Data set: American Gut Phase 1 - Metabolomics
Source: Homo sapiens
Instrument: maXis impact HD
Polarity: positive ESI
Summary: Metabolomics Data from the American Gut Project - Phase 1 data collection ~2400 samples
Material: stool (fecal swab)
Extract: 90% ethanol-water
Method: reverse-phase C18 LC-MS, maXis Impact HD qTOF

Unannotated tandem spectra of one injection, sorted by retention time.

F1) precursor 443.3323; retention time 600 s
# ProductMz	Abund
102.0731	42.2
126.9978	50.7
145.0260	54.9
217.0969	32.4
328.9792	39.4
371.2253	45.1
399.2395	87.3
441.1054	32.4
441.2935	60.5
443.3344	100.0

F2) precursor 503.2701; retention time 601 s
# ProductMz	Abund
335.9975	35.2
342.2025	39.6
382.7521	36.3
385.2515	27.5
399.2401	78.0
419.9785	29.7
434.1705	36.3
455.3153	33.0
500.3791	37.4
501.3646	100.0

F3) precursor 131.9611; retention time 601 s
# ProductMz	Abund
86.0981	12.5
121.9662	100.0
123.9638	5.9
131.9615	12.3

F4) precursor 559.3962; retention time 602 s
# ProductMz	Abund
81.0327	20.7
87.0448	100.0
88.0468	25.0
118.0917	20.0
233.1839	27.9
458.2734	23.6
470.9521	22.9
473.2793	20.7
520.9665	21.4
557.3623	28.6

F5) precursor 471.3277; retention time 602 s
# ProductMz	Abund
135.1315	5.5
141.0750	6.2
191.1791	4.5
315.1905	6.8
404.9735	4.7
428.9855	5.9
468.4219	7.6
468.5359	13.2
469.3506	5.5
471.3294	100.0

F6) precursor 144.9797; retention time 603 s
# ProductMz	Abund
121.9660	100.0
123.9655	2.5
131.9613	22.1
144.9819	33.8

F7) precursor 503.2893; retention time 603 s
# ProductMz	Abund
171.9541	52.1
185.0396	60.4
299.1481	89.6
314.9816	62.5
335.2177	47.9
399.2416	52.1
457.2720	50.0
501.2966	100.0
501.3394	85.4
501.3658	91.7

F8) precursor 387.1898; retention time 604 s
# ProductMz	Abund
90.9773	9.1
227.9734	9.5
247.0350	8.8
284.1582	12.8
328.1526	8.4
329.1526	9.5
339.3449	9.1
341.1964	16.1
385.2060	11.3
385.2566	100.0

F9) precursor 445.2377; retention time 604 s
# ProductMz	Abund
79.0534	5.0
178.1004	5.4
245.0044	6.2
263.1723	4.6
337.3206	3.8
399.2414	15.8
400.2410	4.0
443.3004	12.0
443.3304	12.8
445.2410	100.0

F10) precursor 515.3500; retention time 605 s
# ProductMz	Abund
226.1847	4.4
283.2774	5.3
327.1976	4.4
401.2588	4.2
474.9572	5.0
490.2487	5.3
499.3306	4.8
512.5049	7.7
513.3787	5.6
515.3528	100.0

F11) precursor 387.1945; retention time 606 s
# ProductMz	Abund
191.0286	2.4
283.1526	2.9
284.7365	4.0
296.3245	4.2
341.1966	8.4
368.2691	3.6
371.2144	3.1
385.0254	3.8
385.2577	16.1
387.1991	100.0

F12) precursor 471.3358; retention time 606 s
# ProductMz	Abund
138.9026	5.1
255.9430	7.5
289.1112	5.6
309.3585	5.3
336.9893	4.4
342.6944	5.6
441.5132	5.1
469.1811	5.8
469.4240	7.6
471.3293	100.0

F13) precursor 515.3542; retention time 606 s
# ProductMz	Abund
161.0196	3.3
169.0084	3.4
226.9620	3.0
264.1815	4.3
411.2286	3.5
446.9474	3.0
449.1006	3.1
469.3137	5.5
489.8160	4.0
515.3557	100.0

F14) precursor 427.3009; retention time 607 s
# ProductMz	Abund
90.9770	24.9
95.0860	7.2
121.9647	8.7
190.8979	7.2
208.9125	7.8
222.9703	8.1
226.9438	9.3
284.9746	7.2
408.1690	7.2
427.3045	100.0

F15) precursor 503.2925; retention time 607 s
# ProductMz	Abund
90.9764	55.9
168.0746	44.0
269.0303	32.1
334.9727	32.1
348.9871	34.5
437.1851	44.0
457.2807	100.0
466.9445	35.7
501.2758	33.3
501.3838	52.4

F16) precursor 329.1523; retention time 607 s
# ProductMz	Abund
90.9756	88.4
147.0075	20.5
158.9637	30.8
244.9789	29.5
283.1481	100.0
286.3047	38.5
327.1727	39.7
327.2478	48.7

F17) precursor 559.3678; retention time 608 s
# ProductMz	Abund
175.1266	40.8
191.1450	38.2
203.1253	89.4
226.1251	39.5
371.2284	51.3
415.2521	39.5
515.3173	51.3
557.2766	38.2
557.3696	100.0
557.4992	57.9

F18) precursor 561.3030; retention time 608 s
# ProductMz	Abund
282.2801	14.8
293.0793	6.9
310.3118	8.8
444.2196	8.8
457.2906	9.2
515.3246	12.7
516.3168	6.4
537.7678	6.5
559.3795	100.0
559.5137	47.0

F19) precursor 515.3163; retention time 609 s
# ProductMz	Abund
102.9737	9.3
229.2221	8.2
247.9270	6.9
320.8348	6.7
348.9798	6.9
356.1714	6.4
404.1599	6.9
469.3162	20.1
513.3688	6.9
515.3179	100.0

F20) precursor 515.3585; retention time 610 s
# ProductMz	Abund
84.0482	5.6
221.1398	4.9
285.1824	6.7
305.2245	5.1
365.8070	5.1
469.2970	4.9
485.4259	5.1
496.9918	4.9
512.5046	12.5
515.3547	100.0

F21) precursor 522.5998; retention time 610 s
# ProductMz	Abund
203.1775	5.2
216.9220	5.8
227.1978	6.0
242.2818	6.2
282.0545	6.8
393.2316	6.4
452.9139	5.6
479.3181	9.1
520.5962	8.3
522.5975	100.0

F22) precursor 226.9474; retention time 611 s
# ProductMz	Abund
83.0856	12.5
90.9767	100.0
158.9635	31.8
193.1209	5.9

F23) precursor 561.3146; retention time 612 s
# ProductMz	Abund
240.9779	7.4
281.2981	7.3
282.2788	14.5
342.8603	5.3
360.2191	6.2
390.9592	6.2
457.2943	8.5
515.3201	10.5
559.3804	100.0
559.5172	20.7

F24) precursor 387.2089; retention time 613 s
# ProductMz	Abund
208.1167	16.2
238.9213	27.8
255.2042	15.0
280.2620	13.3
303.7292	26.6
341.1965	100.0
342.1034	14.5
385.2194	28.9
385.2571	64.2
385.2823	65.3

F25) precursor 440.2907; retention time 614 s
# ProductMz	Abund
87.0443	18.8
107.0859	4.2
218.9153	3.8
233.0892	4.5
261.1757	3.8
381.2698	4.5
381.3259	4.7
396.2860	5.0
407.0216	3.9
438.5056	100.0

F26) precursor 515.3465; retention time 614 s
# ProductMz	Abund
123.9397	2.9
134.9936	3.4
140.9036	2.9
432.9436	2.8
450.0590	2.9
473.2650	2.9
480.9667	4.9
493.8295	2.9
513.3292	3.0
515.3542	100.0

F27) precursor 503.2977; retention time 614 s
# ProductMz	Abund
183.9492	49.3
223.1288	35.8
353.2157	38.8
368.9791	50.8
387.2354	43.3
434.9893	41.8
436.9781	46.3
437.1953	58.2
457.2802	100.0
501.3896	55.2

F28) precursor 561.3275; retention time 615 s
# ProductMz	Abund
139.0806	5.0
306.9817	5.5
310.3096	4.8
499.4450	5.8
515.3315	12.5
559.3739	65.0
559.4704	6.2
559.5159	33.2
559.5935	4.7
561.3225	100.0

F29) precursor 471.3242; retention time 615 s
# ProductMz	Abund
81.0696	61.8
90.9754	52.7
215.1812	43.6
256.9309	67.3
400.9591	43.6
405.0263	54.5
433.0110	70.9
468.3489	85.5
468.4233	100.0
469.3313	94.5

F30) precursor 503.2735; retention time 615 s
# ProductMz	Abund
107.9713	7.0
122.9817	4.6
321.1260	5.1
364.8210	5.1
438.2001	10.9
457.2763	25.1
501.1430	5.1
501.3130	6.5
501.3524	6.7
503.2803	100.0

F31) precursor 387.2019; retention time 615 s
# ProductMz	Abund
215.9881	4.8
305.9786	5.8
338.3441	5.8
340.9713	4.6
341.1895	25.9
367.2587	4.4
384.9814	4.6
385.2613	48.1
385.2975	12.5
387.2020	100.0

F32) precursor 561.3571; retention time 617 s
# ProductMz	Abund
158.9671	8.6
226.9511	6.0
282.2852	5.6
426.9495	5.1
468.3645	5.0
515.3232	23.0
549.6869	5.4
559.1578	6.4
559.3809	100.0
559.5169	56.3

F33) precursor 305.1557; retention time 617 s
# ProductMz	Abund
91.0540	9.8
96.9218	4.1
138.9109	7.2
139.0369	5.9
140.0620	4.1
259.0108	5.9
264.9644	7.7
303.1415	16.2
305.1574	100.0

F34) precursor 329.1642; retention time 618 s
# ProductMz	Abund
90.9757	47.1
92.9789	47.1
109.1011	50.9
158.9651	100.0
186.1340	37.7
245.8712	43.4
282.8139	37.7
283.1839	41.5
305.9728	58.5
327.1460	41.5

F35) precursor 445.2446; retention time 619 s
# ProductMz	Abund
183.0613	2.1
240.1345	2.3
338.6881	3.5
341.2029	2.6
387.1790	2.6
399.2365	4.6
400.2432	4.4
443.2932	10.5
443.3308	18.4
445.2420	100.0

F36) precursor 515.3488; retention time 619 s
# ProductMz	Abund
284.2584	4.2
403.8638	8.5
418.9317	6.3
457.2762	3.7
462.9639	4.2
468.2825	4.3
469.3141	16.2
512.5057	5.6
513.5208	4.0
515.3554	100.0

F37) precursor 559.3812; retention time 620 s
# ProductMz	Abund
203.1281	6.9
239.0432	9.7
312.3112	8.1
383.7665	6.0
451.9703	4.8
515.3254	9.7
556.3716	8.3
556.8488	4.8
557.4268	4.8
559.3790	100.0

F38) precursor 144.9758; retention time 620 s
# ProductMz	Abund
121.9661	100.0
122.9696	2.1
131.9617	26.0

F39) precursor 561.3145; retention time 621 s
# ProductMz	Abund
281.9897	5.6
296.2105	6.6
310.3101	16.0
322.9173	6.2
457.2862	6.4
465.3180	7.2
489.7087	6.2
515.3190	9.4
559.3823	100.0
559.5181	36.0

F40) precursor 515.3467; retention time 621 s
# ProductMz	Abund
309.0335	56.3
325.3129	54.2
340.1346	56.3
469.3182	100.0
487.3621	97.9
493.0119	45.8
496.3827	52.1
512.4570	54.2
513.3225	41.7
513.3717	45.8

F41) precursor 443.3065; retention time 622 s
# ProductMz	Abund
90.9811	100.0
140.9751	71.8
203.1280	71.8
226.9555	74.3
341.1838	76.9
390.7034	76.9
399.2395	100.0
400.2410	61.5
401.9818	61.5
440.5089	76.9

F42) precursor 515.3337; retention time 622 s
# ProductMz	Abund
178.9746	76.9
222.0864	89.8
304.9754	71.8
379.2537	82.0
401.0114	94.9
469.3490	76.9
474.0113	100.0
512.4120	97.5
513.2115	79.5
513.3890	92.4

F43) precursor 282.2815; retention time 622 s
# ProductMz	Abund
83.0844	8.5
90.9757	6.3
128.1070	7.6
215.0555	5.4
240.2609	7.3
241.2711	19.9
242.2739	6.9
242.2938	13.9
282.2781	100.0

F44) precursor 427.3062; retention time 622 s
# ProductMz	Abund
80.9476	6.0
90.9763	14.9
158.9495	4.0
200.9520	5.6
260.8687	3.6
381.1802	3.6
384.1859	3.8
425.2062	4.0
425.4628	4.7
427.3023	100.0

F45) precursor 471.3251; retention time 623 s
# ProductMz	Abund
133.0829	4.9
137.1358	4.9
140.0666	5.6
254.8816	5.1
295.2423	5.6
440.5122	5.4
468.4188	5.8
468.5412	6.8
469.4054	9.8
471.3288	100.0

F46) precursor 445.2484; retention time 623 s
# ProductMz	Abund
89.0601	24.4
181.1578	26.7
311.8941	34.9
376.9316	27.9
379.1412	33.7
399.2318	50.0
403.9700	39.5
442.9894	25.6
443.2467	27.9
443.3228	100.0

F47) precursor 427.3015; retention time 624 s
# ProductMz	Abund
81.0710	8.0
90.9795	14.6
171.1381	5.7
240.0197	6.6
260.9323	6.2
287.1030	6.4
338.3535	5.7
386.9917	5.7
407.3216	12.1
427.2988	100.0

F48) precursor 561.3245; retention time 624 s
# ProductMz	Abund
229.0757	4.6
282.2898	9.3
310.3103	7.9
515.2559	4.4
515.3165	10.7
515.6951	4.8
516.3287	9.1
559.3789	96.0
559.5176	66.9
561.3208	100.0

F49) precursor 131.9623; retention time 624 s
# ProductMz	Abund
86.0977	10.7
87.1018	3.4
121.9418	5.3
121.9657	100.0
122.9723	4.0
131.9631	45.2

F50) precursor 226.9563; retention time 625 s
# ProductMz	Abund
90.9766	100.0
100.1126	11.6
118.9669	11.9
151.1109	6.6
158.9648	38.3
184.2017	16.5
185.2058	5.3
187.1088	5.9

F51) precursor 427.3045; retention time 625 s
# ProductMz	Abund
89.0621	10.2
90.9767	15.3
145.0227	6.4
145.0609	5.0
215.1378	5.2
236.9891	6.6
279.1544	5.4
380.3055	5.4
425.3087	9.6
427.3046	100.0

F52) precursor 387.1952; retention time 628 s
# ProductMz	Abund
87.9730	4.3
163.0002	4.7
299.9825	4.0
318.9961	7.5
320.8923	3.5
341.1951	14.8
342.1939	4.9
385.2608	18.2
385.2945	14.4
387.1961	100.0

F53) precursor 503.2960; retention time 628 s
# ProductMz	Abund
219.1146	25.0
243.1216	20.5
320.8752	32.6
399.2240	21.2
437.1878	25.8
457.2840	53.0
458.2826	24.2
458.9681	21.2
501.3341	30.3
501.3821	100.0

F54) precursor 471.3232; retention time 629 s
# ProductMz	Abund
83.0824	72.9
85.1035	58.3
132.9932	50.0
200.9576	66.7
222.2074	72.9
332.9748	54.2
455.3329	60.4
468.4135	100.0
469.4356	85.4
469.7956	54.2

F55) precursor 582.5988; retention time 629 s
# ProductMz	Abund
142.8693	10.3
258.1643	11.0
281.2998	16.1
282.2812	100.0
354.9827	10.6
417.0395	10.3
537.5315	67.5
579.8997	15.1
580.3471	11.3
581.0698	10.3

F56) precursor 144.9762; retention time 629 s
# ProductMz	Abund
121.9661	100.0
122.9697	3.1
123.9642	3.9
131.9615	25.4
